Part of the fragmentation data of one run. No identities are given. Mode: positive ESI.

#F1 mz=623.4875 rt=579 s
551.1732:100 423.1949:75 495.2263:66 569.2297:59 477.2418:53 369.1323:34 552.2294:27 441.2123:19 424.1663:18 570.1261:16 496.2033:11 370.1181:10 478.2008:8 405.1808:7 442.2198:7 604.2145:6 507.2293:6 295.1578:5 371.0466:4 351.0976:4 223.0031:4 553.2336:4

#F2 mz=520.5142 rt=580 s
184.0348:100 502.2896:84 503.3043:25 185.0794:8 504.1762:3 149.0530:3 288.1080:3

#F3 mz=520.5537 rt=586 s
502.3013:100 184.0232:27 503.2540:22 504.2856:4

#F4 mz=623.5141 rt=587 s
551.1703:100 423.1180:86 495.2171:77 569.2430:68 477.2151:67 604.2660:66 578.1715:53 605.3185:41 606.3425:39 469.1431:39 349.1192:38 384.2951:27 351.1141:25 576.1403:24 524.1921:24 586.2356:24 558.2678:23 419.1049:21 517.3032:21 425.2646:20 587.1240:20 605.0911:20

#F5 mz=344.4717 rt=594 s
300.2771:100 326.3162:60 282.2181:47 186.1428:31 333.1253:25 297.2294:13 342.2972:12 240.1434:12 327.2063:12 308.1969:9 265.0267:8 202.1779:8 328.0690:8 334.0256:7 325.1868:7 240.9592:6 199.1086:6 245.0180:5 156.0532:5 197.0894:5 323.2095:5 187.1466:5

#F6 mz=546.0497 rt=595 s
529.2185:100 526.2512:65 527.2344:52 528.2371:45 511.2370:18 530.2389:17 483.2865:11 508.3170:11 375.3122:10 251.1318:9 509.2567:8 510.3611:8 468.3153:7 501.2384:7 487.2198:6 498.2100:6 255.0648:6 422.1777:6 321.1702:6 512.2250:5 500.1591:5 499.1466:5

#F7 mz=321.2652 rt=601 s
179.1285:100 265.1346:81 303.1933:62 123.1012:13 261.1827:12 266.1336:11 180.1317:10 161.1119:9 187.1439:9 304.2227:8 167.1584:8 279.2162:8 109.1299:8 253.1447:8 285.2531:7 119.0791:7 235.1196:6 177.1133:6 275.1560:6 121.0821:6 215.1130:5 147.1041:5

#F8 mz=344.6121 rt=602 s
300.3113:100 120.0663:89 102.1208:52 301.3266:15 327.1531:13 121.1318:10 117.1470:9 215.1809:9 186.1892:8 326.3108:7 185.1165:7 296.9907:7 163.0893:7 118.0018:6 328.0843:6 325.1336:6 281.0220:6 240.1541:6 307.0520:5 134.9908:5 291.2409:5 169.0223:5

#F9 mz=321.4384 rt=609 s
179.1339:100 265.1316:57 303.2184:54 261.2220:13 109.0832:10 121.1054:10 145.1413:9 123.0950:9 204.9861:8 304.2069:8 187.0763:7 165.1803:7 253.1339:6 190.9891:6 235.2179:6 105.1366:6 175.1801:6 237.1559:5 205.2256:5 117.1148:5 135.0594:5 201.1190:5

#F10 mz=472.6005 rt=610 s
216.1092:100 454.3894:51 198.1006:28 455.3398:23 217.1195:12 453.2012:7 282.2738:6 436.2530:5 456.4063:5 199.1590:5 300.2082:3 438.3352:3 281.3452:3 181.9906:2 437.1857:2 180.0631:2 359.2290:2 435.1578:2 301.3031:2 418.3657:2 270.3330:2

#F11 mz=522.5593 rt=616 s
184.0563:100 504.2890:78 505.2981:20 185.0388:4 506.2979:4

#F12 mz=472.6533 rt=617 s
216.1406:100 454.3159:99 455.2032:68 453.2454:53 456.2916:50 198.1336:24 435.2793:17 438.3016:17 300.2648:15 359.1496:12 437.2893:11 331.1411:11 217.1080:10 313.1928:10 374.1624:8 436.2609:8 445.2522:8 427.3903:8 441.2605:7 223.0592:7 367.1840:6 414.2272:6

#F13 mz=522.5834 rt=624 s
504.2923:100 184.0263:58 505.3043:40 503.2540:16 502.2690:9 477.2496:8 445.2160:8 185.0496:6 488.3037:6 506.2537:4 449.2110:4 450.2170:3 478.1626:3 476.2950:3 480.0418:3 396.2076:3 315.0287:3 358.1982:3 479.1814:3 460.4216:2 446.2881:2 393.1880:2

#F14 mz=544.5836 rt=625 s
526.2396:100 527.2274:67 484.1992:67 529.2361:40 528.2235:36 375.2050:23 440.2370:20 508.2394:18 525.1645:16 509.2773:14 483.2042:13 485.1676:11 511.2211:11 459.2355:10 337.2346:10 498.2644:10 514.2926:9 482.2318:9 376.1877:9 335.1602:8 323.1549:8 525.3965:8

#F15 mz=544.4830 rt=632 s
526.2407:100 527.2170:40 508.2439:34 393.2785:27 529.2224:26 509.2727:22 528.2311:17 251.1064:14 253.1281:13 525.3694:13 525.1294:10 293.1995:9 402.2178:9 499.2627:8 510.1784:8 496.1700:7 465.2647:7 498.1917:6 254.1562:6 497.2133:6 377.3860:6 484.2973:6

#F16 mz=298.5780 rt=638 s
270.2427:100 261.2719:99 181.0839:32 253.0417:4 278.3242:3

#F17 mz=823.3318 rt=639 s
623.2307:100 769.3221:70 569.1937:61 751.2969:58 423.2005:53 677.3185:40 477.2048:30 695.2966:29 624.2466:28 752.3512:23 770.2565:19 803.3096:19 369.0845:14 678.2858:13 551.1847:13 424.2039:13 802.3782:12 641.2149:12 696.3668:10 495.2078:10 605.1329:8 625.2634:7

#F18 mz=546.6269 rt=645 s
529.1809:100 255.1302:65 510.2797:55 511.2582:51 530.2014:34 528.2600:24 492.1954:23 493.2410:18 512.2928:18 467.2582:16 483.2243:14 256.1847:13 484.2332:11 386.2208:11 465.2627:11 482.2543:10 173.0520:9 468.3373:9 185.0710:8 388.2062:8 450.2706:8 291.2003:8

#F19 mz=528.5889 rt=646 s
510.2621:100 511.2321:80 482.2366:37 255.1142:35 335.1507:28 498.2780:24 254.0453:22 512.2807:22 483.2689:18 229.1204:17 361.2405:14 359.1610:10 305.0533:9 467.3327:8 493.3000:8 513.1541:8 422.2379:8 397.2039:8 227.1780:8 313.2958:8 338.1175:7 404.3228:7

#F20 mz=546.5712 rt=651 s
529.2118:100 255.1497:52 528.2494:44 510.2236:30 499.2206:28 530.2221:28 511.2495:26 295.2151:16 483.2278:14 512.2951:13 501.2593:13 467.2987:11 527.2924:9 256.2028:9 404.2404:9 422.2106:8 484.2271:8 321.1469:7 227.1640:7 339.2045:7 405.1935:6 356.1363:6

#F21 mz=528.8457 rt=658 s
511.2698:100 510.2756:92 512.2463:85 335.2521:42 229.1526:13 311.2398:12 255.1427:12 336.2424:8 483.3450:8 411.2791:8 363.1467:8 493.3187:7 482.2982:7 361.2020:7 513.2310:7 377.2531:5 227.1746:5 494.2675:5 451.3249:4 254.1086:4 492.2680:3 484.2579:3

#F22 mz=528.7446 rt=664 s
510.2791:100 511.2346:97 512.2639:32 335.2321:19 482.2816:11 229.1457:9 493.2641:8 255.1487:7 483.2752:7 361.2110:6 363.0922:6 336.1859:4 227.1714:4 256.1270:3 484.2455:3 239.1105:3 389.1684:2 238.1775:2 492.2163:2 282.0884:2 377.2691:2

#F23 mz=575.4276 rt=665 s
455.3288:100 495.2724:22 456.3099:21 496.2926:5 471.3296:5 457.3307:4 239.0476:4 309.0874:3 265.0771:3 556.3024:2

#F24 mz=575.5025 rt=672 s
455.3100:100 558.3201:54 541.3578:43 456.3425:37 495.3120:36 556.3602:27 557.2911:25 412.2799:21 559.3837:19 496.1997:16 513.1848:13 557.9827:13 457.4016:11 394.2668:9 556.0142:9 265.0700:9 337.3094:8 531.2256:8 223.0713:8 502.1761:7 359.1536:7 541.0562:7

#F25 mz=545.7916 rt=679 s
526.2740:100 527.2303:53 528.2456:45 508.2118:41 511.2350:23 529.2086:19 510.2203:18 509.2257:18 255.1842:15 481.2126:10 499.2657:10 501.2970:10 482.2454:9 500.2925:8 527.9905:8 422.2433:7 457.2337:6 345.1538:6 171.0775:5 256.1258:5 229.2342:5 512.2720:5

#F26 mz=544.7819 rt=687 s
526.2349:100 527.2128:60 442.1790:33 528.2621:29 509.2944:12 529.2294:12 511.2408:11 510.1724:10 499.2294:9 443.2698:9 255.1859:9 508.1799:8 483.2180:7 525.1461:6 251.1672:6 481.2073:6 480.2673:5 500.2122:4 227.1171:4 460.2454:4 482.2161:4 464.2204:4

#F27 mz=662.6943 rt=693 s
549.2606:100 336.1509:82 449.2246:27 550.2222:21 337.1363:14 218.1451:12 354.1646:11 450.2886:6 467.1730:2 338.1432:2 435.2007:2 236.0419:2

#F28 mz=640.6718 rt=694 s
196.1085:100 214.0828:55 527.2247:43 612.3074:20 427.2424:19 528.2073:15 197.1193:15 445.1779:6 622.3593:6 613.3638:5 268.0885:4 428.2214:4 555.2223:3 399.2707:3 446.0878:3 185.9657:3 398.8031:3 426.0259:3 314.0570:3 215.0232:3 576.3754:2 327.0845:2

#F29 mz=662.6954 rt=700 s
336.1346:100 549.2580:93 449.2296:29 337.1496:26 550.2460:21 218.1034:14 354.1356:10 450.2971:8 551.2316:5 350.0901:4 236.1413:4 627.3773:4 435.1743:3 223.0456:3 338.1259:2 607.3424:2 564.3044:2 643.3754:2 219.1312:2 645.1088:2 644.3626:2 552.3066:2

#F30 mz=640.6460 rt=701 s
196.1078:100 214.1211:43 527.2612:38 622.1989:26 621.3058:19 623.2932:18 427.1777:15 528.3362:12 197.0853:12 210.1823:8 435.1942:7 622.5586:6 513.2325:6 612.3317:6 399.0467:6 528.1422:6 186.1194:6 337.3082:5 604.2457:5 529.2044:5 377.2669:5 512.3031:5

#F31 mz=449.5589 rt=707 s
433.2333:100 267.0910:24 430.1167:16 431.2282:12 377.2719:10 296.1097:10 349.0533:8 392.2093:8 322.2433:8 192.0842:7 297.2094:6 434.2406:6 378.2722:5 369.3658:5 432.1158:5 146.9907:4 414.0841:4 309.9595:4 293.1784:4 351.1780:4 375.1783:3 404.1926:3

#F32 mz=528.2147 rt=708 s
510.2258:100 511.2569:42 500.2332:22 501.2542:10 482.2509:8 420.1658:7 509.3215:7 404.2631:7 483.2289:5 325.1542:4 421.1148:4 335.2285:4 327.0996:4 495.2955:3 326.1619:3 445.3674:3 229.1960:3 401.2145:3 295.2620:3 499.2221:3 484.3411:2 172.0842:2

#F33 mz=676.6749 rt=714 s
336.1512:100 563.2622:95 350.1546:52 549.2808:48 463.2433:33 564.2770:28 337.1332:18 449.2756:18 218.0863:13 464.2443:12 550.2134:10 354.1853:9 351.1894:9 232.1184:6 338.1626:5 565.2119:4 250.1143:4 236.1394:4 368.0277:3 368.2137:3 355.1608:3 450.2617:3

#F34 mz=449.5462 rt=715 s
432.2318:100 433.2682:92 430.2404:50 431.1512:41 402.2429:32 266.9813:31 389.2125:30 348.2222:29 412.1025:27 313.0660:26 447.2719:26 418.7405:25 404.2078:24 353.2147:24 196.0714:22 217.1471:21 418.0714:21 352.7835:20 322.0755:20 204.9595:19 297.1171:19 429.3726:18

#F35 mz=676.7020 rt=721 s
563.2615:100 336.1347:87 350.1778:51 549.2473:47 463.2108:35 564.2448:25 337.1778:18 449.2658:16 351.1952:13 232.0791:11 550.3192:10 236.0749:7 368.1570:7 218.0728:7 354.1375:6 464.1851:6 450.1987:4 565.3132:4 481.2436:3 338.1891:3 647.2723:2 352.1138:2

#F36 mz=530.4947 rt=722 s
462.2237:100 512.2896:82 513.2539:54 323.2297:42 463.2099:26 295.2368:18 305.2104:18 495.2572:14 514.2463:13 281.2517:12 324.2597:10 314.0860:7 494.2588:6 448.2517:5 306.2278:5 422.2819:5 486.2945:5 255.1480:4 496.2489:4 296.2839:4 467.2686:4 253.1500:4

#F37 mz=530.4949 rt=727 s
462.1920:100 512.2546:58 513.2372:54 323.2145:39 463.2120:18 295.2076:16 305.1905:16 514.2635:14 495.2176:12 324.1823:10 281.2313:10 448.2384:10 314.0804:8 255.1576:8 422.2000:6 296.1833:4 496.2089:4 467.2322:4 469.2668:4 494.3412:4 407.2896:3 406.3163:3

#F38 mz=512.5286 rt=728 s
323.2209:100 335.1974:62 305.2047:44 324.2102:40 406.2895:32 295.2305:27 494.2607:27 229.2123:24 444.2025:19 377.1555:15 495.2069:14 235.0995:14 296.0973:14 297.2817:14 418.3747:14 429.2913:13 281.1830:13 171.1020:12 470.1728:12 484.2473:11 467.3301:11 485.1948:10

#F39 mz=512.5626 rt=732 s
355.1618:100 323.1838:75 335.2010:33 495.2760:33 494.2743:32 493.2663:26 297.2094:25 406.2387:24 404.2133:23 356.2277:23 295.2536:20 324.1801:19 484.2486:16 467.2611:15 305.2752:15 281.2151:14 429.2406:14 496.1786:14 171.0628:13 377.1843:12 479.2027:11 449.2684:10

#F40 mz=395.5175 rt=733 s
377.2693:100 311.1871:93 269.1741:51 251.1385:41 293.1918:38 378.2642:35 307.1938:25 325.1566:19 312.2329:17 271.1606:16 294.1636:15 253.1901:11 227.1169:10 241.0945:10 201.1145:9 297.2180:9 267.1710:9 283.2224:8 185.0809:8 270.1580:8 308.2682:8 215.1071:7

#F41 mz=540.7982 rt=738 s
415.2070:100 400.1995:42 416.2096:26 278.1758:23 401.2078:17 361.1618:16 324.1839:16 279.1826:8 251.1465:8 224.0953:7 494.3227:6 362.1503:5 417.2828:4 414.2776:4 495.3686:4 327.2049:4 369.2581:4 388.2574:3 370.2682:3 360.1900:3 250.2533:3 389.1952:3

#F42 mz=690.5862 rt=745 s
350.1543:100 563.2807:96 577.2672:57 336.1451:43 463.2668:31 564.2720:21 351.1356:20 232.0882:13 578.2723:12 368.1797:12 337.1501:9 464.2278:8 354.1928:6 565.2797:6 477.2530:6 250.1585:5 478.2147:4 218.0921:3 481.2197:3 352.1461:3 210.1541:3 671.2974:3

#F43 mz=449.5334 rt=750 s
433.2052:100 413.3891:83 431.3479:53 290.1167:45 427.1790:44 402.9906:43 405.1805:37 190.1471:31 373.3030:27 363.2097:25 254.0532:24 156.9899:24 326.0845:23 421.2667:22 239.1459:20 352.2094:19 402.2715:16 385.6772:11 274.2396:10 408.4583:8 420.3951:8 149.1456:8

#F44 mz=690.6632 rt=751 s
350.1476:100 563.2720:97 336.1617:51 577.2849:50 463.2279:26 564.2679:24 351.1450:18 232.1200:13 368.1662:12 337.1698:12 578.2876:12 477.2430:9 354.1577:7 464.1733:7 218.0815:5 646.3033:5 565.2446:4 250.0945:4 219.0760:3 481.3121:3 352.1393:3 268.0328:2

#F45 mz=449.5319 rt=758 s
431.2530:100 432.1876:36 429.2267:33 433.2678:22 430.2338:14 393.2717:14 373.2352:14 236.2038:13 310.3222:11 402.0898:11 328.2404:11 325.1865:11 430.9048:10 308.6802:10 339.2124:9 249.0532:9 418.1156:8 321.1358:8 398.4280:8 389.1200:8 350.2100:7 160.9283:7

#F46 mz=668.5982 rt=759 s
210.1271:100 650.6807:39 228.0972:34 541.2976:31 196.1257:26 649.2734:23 650.2881:23 214.0836:21 337.1713:19 648.3306:17 651.4724:16 455.2966:15 625.3727:14 555.3184:14 630.4830:12 651.7028:12 634.4283:12 200.1603:11 652.4285:10 640.3497:9 437.2390:9 413.2974:9

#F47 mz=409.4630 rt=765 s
229.1433:100 391.2892:78 339.1815:41 267.1347:30 351.2160:30 285.1256:27 161.1078:22 171.0957:21 393.3500:19 283.1344:19 231.1721:19 265.1479:18 392.2375:16 201.1072:16 227.1322:16 241.1224:16 215.1838:14 145.0581:14 225.0918:14 213.1158:13 179.1492:13 381.3079:13

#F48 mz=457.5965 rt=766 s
366.4429:100 212.2495:35 438.3332:32 439.3054:25 367.3746:23 200.1958:14 440.2386:8 421.2689:6 441.1706:6 422.2256:5 247.1256:5 413.3869:5 384.3463:4 385.1995:3 315.1529:3 411.2685:3 201.1594:3 394.2958:3 300.2347:3 256.1169:2 177.1154:2 139.0656:2

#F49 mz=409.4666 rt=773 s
284.1582:100 285.1413:88 391.2612:59 267.1346:58 365.2474:23 265.1510:22 351.2593:21 227.1291:18 392.3107:17 223.1314:17 283.1664:17 249.1492:16 268.1468:15 307.1909:14 209.1635:13 266.1212:12 201.1299:12 229.1499:10 239.1300:10 321.1437:9 286.1120:8 366.2463:8

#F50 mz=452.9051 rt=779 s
312.3855:100 309.1578:48 411.1713:41 325.1422:35 413.2461:23 295.0712:15 310.3822:15 431.8840:13 432.5211:10 410.2387:7 433.2416:6 435.2753:6 184.2366:6 431.1231:5 434.4989:5 433.9771:5 432.1465:5 323.1476:5 436.2831:5 450.6867:5 431.3580:4 450.1704:4

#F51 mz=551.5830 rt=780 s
273.0644:100 479.3247:23 274.0720:19 533.2428:11 511.2150:6 534.4482:6 224.0516:5 535.4399:5 534.0605:5 480.2677:5 192.0533:5 345.2093:5 251.1974:4 465.1954:4 532.3409:4 343.0531:4 285.1514:4 491.3762:4 255.1715:4 279.1157:4 352.9312:4 530.4531:4

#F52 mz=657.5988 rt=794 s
375.1735:100 640.2733:16 376.0795:15 569.3467:11 447.1529:11 638.4208:6 331.2278:6 287.1234:5 641.4260:5 461.1548:5 398.3141:5 613.3437:5 413.1828:5 606.2094:5 421.2123:4 405.9599:4 566.1782:4 345.2778:4 631.1218:4 341.1284:4 221.1155:4 393.2360:4

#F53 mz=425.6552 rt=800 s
407.2549:100 283.1719:68 379.2710:44 255.1577:43 408.2961:29 299.1022:23 397.2657:22 381.3159:20 337.1913:19 409.2808:18 380.3024:15 301.1339:13 383.2080:13 253.1945:12 355.1724:12 309.1657:11 284.1313:10 285.1414:9 281.1938:9 363.2247:9 323.1583:8 239.1588:8

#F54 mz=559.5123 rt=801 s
439.2964:100 479.2900:21 440.3762:17 480.2547:7 391.1658:3 541.1868:3 540.3355:3 455.3403:3 542.2919:3 441.2731:3 307.1755:2 281.1962:2 404.9906:2 502.3976:2 239.0021:2 395.2918:2 471.2360:2 265.0682:2

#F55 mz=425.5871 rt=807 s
407.2631:100 408.2812:62 283.1577:49 255.1539:38 379.3127:24 381.3195:24 406.2687:22 299.1508:21 409.3064:20 397.3279:19 301.0878:15 405.2835:12 284.1020:12 380.2834:12 239.1066:11 337.1843:10 197.0798:10 309.1968:10 281.1641:9 363.3223:8 265.1708:8 285.1410:7

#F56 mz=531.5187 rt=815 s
251.1068:100 233.0929:19 513.2842:18 252.1201:14 514.2878:7 512.8301:5 234.0835:2 177.0749:2 205.1033:2

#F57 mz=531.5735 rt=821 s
251.0937:100 513.3464:22 233.0914:16 252.1030:14 514.2969:7 177.1027:3 512.8964:3 512.6842:3 234.0120:2 205.0732:2 207.0473:2 209.1570:2

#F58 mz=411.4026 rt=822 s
353.2384:100 354.2636:26 269.1217:18 393.2861:17 241.1536:10 229.2195:9 287.1192:8 227.0810:7 285.1550:6 283.1745:6 231.1096:5 341.2583:4 355.2452:4 323.2452:4 270.1664:3 395.3412:3 271.2025:3 173.1567:3 324.2777:3 309.1114:3 187.1649:3 191.1416:3

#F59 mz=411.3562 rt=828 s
353.2361:100 269.1516:39 285.1163:29 393.2883:26 392.3156:25 354.2538:24 287.1877:24 391.3017:14 191.0999:13 284.0913:13 341.2318:12 229.0821:10 267.1875:10 350.2628:10 374.3736:9 231.1152:9 271.1626:8 394.3045:8 173.0913:8 283.1126:7 325.2532:7 251.1430:7

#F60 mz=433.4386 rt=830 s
391.2856:100 392.2539:38 387.2259:36 413.2874:18 414.2909:17 393.2937:17 364.2045:9 431.3030:7 395.1762:7 377.1511:7 340.2416:6 422.1781:6 374.2729:6 363.2113:6 160.0218:5 413.4621:5 417.2690:5 388.2247:5 411.2094:5 280.2716:5 137.0547:5 219.0459:5

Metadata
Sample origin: Fungi
MS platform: amaZon X
Preparation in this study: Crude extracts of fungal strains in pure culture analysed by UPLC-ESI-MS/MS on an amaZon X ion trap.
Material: crude extract of pure fungal culture
Method: UPLC-ESI-MS/MS, amaZon X
Setting: root endosphere isolate
Study: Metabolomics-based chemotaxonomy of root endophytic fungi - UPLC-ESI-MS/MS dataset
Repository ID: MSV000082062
